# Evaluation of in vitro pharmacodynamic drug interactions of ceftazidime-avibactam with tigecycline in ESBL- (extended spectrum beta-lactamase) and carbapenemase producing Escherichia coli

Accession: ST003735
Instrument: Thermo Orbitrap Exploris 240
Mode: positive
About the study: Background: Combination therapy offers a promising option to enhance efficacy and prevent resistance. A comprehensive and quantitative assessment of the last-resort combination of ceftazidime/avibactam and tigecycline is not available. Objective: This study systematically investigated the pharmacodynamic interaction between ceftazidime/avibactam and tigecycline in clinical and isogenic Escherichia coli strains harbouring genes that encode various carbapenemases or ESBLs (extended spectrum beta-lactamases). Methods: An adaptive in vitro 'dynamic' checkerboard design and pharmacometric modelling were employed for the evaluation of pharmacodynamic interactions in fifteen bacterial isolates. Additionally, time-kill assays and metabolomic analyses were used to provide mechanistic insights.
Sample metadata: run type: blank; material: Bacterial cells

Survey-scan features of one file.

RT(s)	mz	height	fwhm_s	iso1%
500	866.7081	2.1e5	5	-
500	856.6804	1.6e5	4	-
500	860.6746	1.5e5	5	-
500	278.8750	1.2e5	5	-
500	220.9237	1.0e5	5	-
500	668.7381	8.8e4	6	-
500	80.9375	7.1e4	9	-
501	210.8877	4.2e5	9	-
501	780.6610	4.1e5	5	-
501	704.6419	4.1e5	6	-
501	724.6995	3.8e5	6	-
501	336.8336	3.6e5	7	-
501	770.6321	3.4e5	6	-
501	762.6001	3.2e5	5	-
501	140.9032	2.9e5	3	-
501	772.6290	2.9e5	5	-
501	760.6033	2.8e5	5	-
501	710.6765	2.7e5	4	-
501	706.6392	2.6e5	6	-
501	782.6579	2.5e5	6	-
501	396.7892	2.5e5	6	-
501	590.7222	2.3e5	6	-
501	848.6476	2.3e5	5	-
501	231.0737	2.1e5	11	-
501	532.7633	2.0e5	6	-
501	830.5876	1.9e5	4	-
501	716.6676	1.9e5	6	-
501	464.7764	1.7e5	6	-
501	850.6456	1.7e5	4	-
501	840.6164	1.7e5	4	-
501	828.5904	1.6e5	5	-
501	658.7088	1.5e5	6	-
501	764.5974	1.5e5	6	-
501	726.6971	1.4e5	5	-
501	784.6552	1.4e5	6	-
501	832.5845	1.3e5	5	-
501	600.7510	1.2e5	6	-
501	630.6198	1.1e5	6	-
501	406.8180	1.0e5	6	-
501	890.5434	8.6e4	4	-
